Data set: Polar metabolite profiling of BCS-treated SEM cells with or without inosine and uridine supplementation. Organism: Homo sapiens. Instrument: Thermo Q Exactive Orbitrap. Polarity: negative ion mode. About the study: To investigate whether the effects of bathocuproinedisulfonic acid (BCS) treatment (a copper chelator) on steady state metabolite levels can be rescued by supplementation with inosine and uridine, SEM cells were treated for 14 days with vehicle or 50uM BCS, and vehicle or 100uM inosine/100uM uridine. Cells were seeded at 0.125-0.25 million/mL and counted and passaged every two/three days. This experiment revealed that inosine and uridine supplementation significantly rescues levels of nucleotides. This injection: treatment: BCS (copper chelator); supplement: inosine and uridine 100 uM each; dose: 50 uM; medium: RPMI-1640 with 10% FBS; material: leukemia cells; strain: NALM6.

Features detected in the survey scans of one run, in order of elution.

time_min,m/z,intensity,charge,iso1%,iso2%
6.85,357.067,1.5e5,-,-,-
6.85,115.041,1.5e5,-,-,-
6.85,140.037,1.3e5,-,-,-
6.85,112.005,1.2e5,-,-,-
6.87,197.056,2.4e5,-,-,-
6.87,331.555,1.7e5,-,-,-
6.87,152.997,9.5e4,-,-,-
6.87,365.072,8.9e4,-,-,-
6.89,664.119,1.2e6,1,28,-
6.89,135.025,9.9e5,-,-,-
6.89,422.996,2.9e5,-,-,-
6.89,366.057,1.9e5,-,-,-
6.89,100.008,1.3e5,-,-,-
6.91,157.013,3.7e5,-,-,-
6.91,377.034,3.4e5,-,-,-
6.91,98.025,3.0e5,-,-,-
6.91,134.049,2.2e5,-,-,-
6.91,199.992,2.2e5,-,-,-
6.91,363.094,1.7e5,-,-,-
6.93,211.002,1.8e6,-,-,-
6.93,117.021,1.5e6,-,-,-
6.93,71.014,1.2e6,-,-,-
6.93,299.062,9.0e5,-,-,-
6.93,134.989,8.1e5,-,-,-
6.93,356.055,5.1e5,-,-,-
6.93,279.069,4.6e5,-,-,-
6.93,103.008,4.3e5,-,-,-
6.93,135.043,3.7e5,-,-,-
6.93,85.010,3.2e5,-,-,-
6.93,184.962,2.9e5,-,-,-
6.93,229.959,2.6e5,-,-,-
6.93,205.160,2.1e5,-,-,-
6.93,102.976,2.1e5,-,-,-
6.93,278.048,1.9e5,-,-,-
6.93,85.008,1.8e5,-,-,-
6.93,278.928,1.3e5,-,-,-
6.95,135.037,1.6e6,-,-,-
6.95,163.018,1.3e6,-,-,-
6.95,162.971,7.3e5,-,-,-
6.95,135.072,7.0e5,-,-,-
6.95,163.080,5.8e5,-,-,-
6.95,329.073,4.7e5,-,-,-
6.95,135.021,4.5e5,-,-,-
6.95,163.013,3.9e5,-,-,-
6.95,135.040,3.7e5,-,-,-
6.95,307.188,2.5e5,-,-,-
6.95,481.022,2.3e5,-,-,-
6.95,306.904,2.2e5,-,-,-
6.95,135.014,2.0e5,-,-,-
6.95,103.031,1.9e5,-,-,-
6.95,216.052,1.6e5,-,-,-
6.97,349.039,1.7e6,-,-,-
6.97,163.020,1.4e6,-,-,-
6.97,163.015,4.7e5,-,-,-
6.97,271.067,2.1e5,-,-,-
6.97,101.004,2.1e5,-,-,-
6.99,396.970,1.2e6,-,-,-
6.99,790.941,1.1e6,-,-,-
6.99,487.039,1.1e6,-,-,-
6.99,276.987,7.1e5,-,-,-
6.99,101.005,4.9e5,-,-,-
6.99,323.008,4.7e5,-,-,-
6.99,558.998,4.3e5,-,-,-
6.99,185.970,4.1e5,-,-,-
6.99,106.997,3.9e5,-,-,-
6.99,394.009,3.8e5,-,-,-
6.99,262.065,3.7e5,-,-,-
6.99,179.057,3.6e5,-,-,-
6.99,351.002,2.6e5,-,-,-
6.99,191.025,2.4e5,-,-,-
6.99,365.013,2.3e5,-,-,-
6.99,185.008,2.1e5,-,-,-
6.99,82.030,1.6e5,-,-,-
7.01,87.009,1.7e6,-,-,-
7.01,291.053,1.2e6,-,-,-
7.01,338.062,1.0e6,-,-,-
7.01,313.023,8.5e5,-,-,-
7.01,515.034,7.4e5,-,-,-
7.01,335.022,5.0e5,-,-,-
7.01,459.044,4.0e5,-,-,-
7.01,203.038,2.9e5,-,-,-
7.01,371.029,2.1e5,-,-,-
7.01,127.022,1.7e5,-,-,-
7.01,96.009,1.5e5,-,-,-
7.01,266.999,1.2e5,-,-,-
7.03,311.169,9.3e5,-,-,-
7.03,446.990,5.8e5,-,-,-
7.03,121.031,3.7e5,-,-,-
7.03,373.062,3.5e5,-,-,-
7.03,122.026,3.3e5,-,-,-
7.03,279.040,3.0e5,-,-,-
7.03,290.056,2.9e5,-,-,-
7.03,247.027,2.6e5,-,-,-
7.03,91.022,2.4e5,-,-,-
7.03,76.764,2.2e5,-,-,-
7.03,102.028,1.6e5,-,-,-
7.05,189.041,1.1e6,-,-,-
7.05,418.995,4.3e5,-,-,-
7.05,353.036,2.5e5,-,-,-
7.05,103.033,1.8e5,-,-,-
7.05,83.762,1.8e5,-,-,-
7.07,163.032,1.5e6,-,-,-
7.07,135.035,1.4e6,-,-,-
7.07,135.074,5.7e5,-,-,-
7.07,163.083,5.5e5,-,-,-
7.07,103.001,3.7e5,-,-,-
7.07,370.016,3.2e5,-,-,-
7.07,320.062,2.9e5,-,-,-
7.07,153.032,2.5e5,-,-,-
7.07,307.195,1.8e5,-,-,-
7.07,152.037,1.6e5,-,-,-
7.09,99.009,1.6e6,-,-,-
7.09,86.025,3.3e5,-,-,-
7.09,325.058,3.3e5,-,-,-
7.09,163.040,2.5e5,-,-,-
7.09,322.980,1.9e5,-,-,-
7.09,291.083,1.8e5,-,-,-
7.11,100.040,5.5e5,-,-,-
7.11,376.050,3.6e5,-,-,-
7.11,114.021,3.5e5,-,-,-
7.11,73.029,2.6e5,-,-,-
7.11,315.033,2.5e5,-,-,-
7.11,90.028,1.2e5,-,-,-
7.11,422.003,1.2e5,-,-,-
7.12,141.021,2.7e5,-,-,-
7.12,144.032,1.5e5,-,-,-
7.14,191.040,6.1e5,-,-,-
7.14,275.002,2.3e5,-,-,-
7.14,340.061,1.4e5,-,-,-
7.14,355.105,1.1e5,-,-,-
7.16,353.089,1.6e6,1,15,-
7.16,80.965,1.0e6,-,-,-
7.16,324.098,2.4e5,-,-,-
7.16,123.010,2.1e5,-,-,-
7.16,297.883,1.7e5,-,-,-
7.16,226.040,1.5e5,-,-,-
7.16,223.046,1.4e5,-,-,-
7.18,144.008,1.4e6,-,-,-
7.18,325.095,9.4e5,1,18,-
7.18,335.064,3.2e5,-,-,-
7.18,185.010,2.9e5,-,-,-
7.18,354.057,2.1e5,-,-,-
7.18,193.009,1.4e5,-,-,-
7.18,382.063,1.3e5,-,-,-
7.18,112.014,1.3e5,-,-,-
7.18,116.037,1.3e5,-,-,-
7.18,112.005,1.0e5,-,-,-
7.18,215.978,1.0e5,-,-,-
7.18,475.052,9.7e4,-,-,-
7.18,368.966,7.9e4,-,-,-
7.20,366.970,1.0e6,-,-,-
7.20,352.093,4.3e5,-,-,-
7.20,76.970,3.6e5,-,-,-
7.20,166.055,3.2e5,-,-,-
7.20,336.327,1.9e5,-,-,-
7.20,170.011,1.8e5,-,-,-
7.20,239.004,1.4e5,-,-,-
7.20,134.048,1.3e5,-,-,-
7.20,293.068,1.3e5,-,-,-
7.22,160.026,5.7e5,-,-,-
7.22,318.064,3.1e5,-,-,-
7.22,341.975,2.7e5,-,-,-
7.22,178.993,1.8e5,-,-,-
7.22,143.109,1.6e5,-,-,-
7.22,361.057,1.4e5,-,-,-
7.22,199.171,1.4e5,-,-,-
7.22,310.998,1.3e5,-,-,-
7.22,132.032,9.2e4,-,-,-
7.24,366.996,1.4e6,1,14,-
7.24,133.016,4.6e5,-,-,-
7.24,367.988,4.6e5,-,-,-
7.24,334.057,3.7e5,-,-,-
7.24,162.972,3.5e5,-,-,-
7.24,295.885,2.5e5,-,-,-
7.24,377.053,1.6e5,-,-,-
7.24,291.008,1.6e5,-,-,-
7.24,416.947,1.5e5,-,-,-
7.26,112.989,6.6e5,-,-,-
7.26,202.037,1.7e5,-,-,-
7.26,100.986,1.6e5,-,-,-
7.28,281.051,1.1e6,1,17,-
7.28,362.053,4.7e5,-,-,-
7.28,352.057,4.3e5,-,-,-
7.28,134.866,4.1e5,-,-,-
7.28,145.008,2.6e5,-,-,-
7.28,153.020,1.7e5,-,-,-
7.28,205.160,1.5e5,-,-,-
7.28,140.037,1.4e5,-,-,-
7.28,123.903,1.3e5,-,-,-
7.28,279.072,1.1e5,-,-,-
7.30,71.014,1.5e6,-,-,-
7.30,343.052,1.0e6,-,-,-
7.30,350.041,6.8e5,-,-,-
7.30,132.869,6.7e5,-,-,-
7.30,322.047,4.3e5,-,-,-
7.30,375.998,3.2e5,-,-,-
7.30,189.022,3.0e5,-,-,-
7.30,116.984,2.7e5,-,-,-
7.30,318.036,2.5e5,-,-,-
7.30,210.034,1.9e5,-,-,-
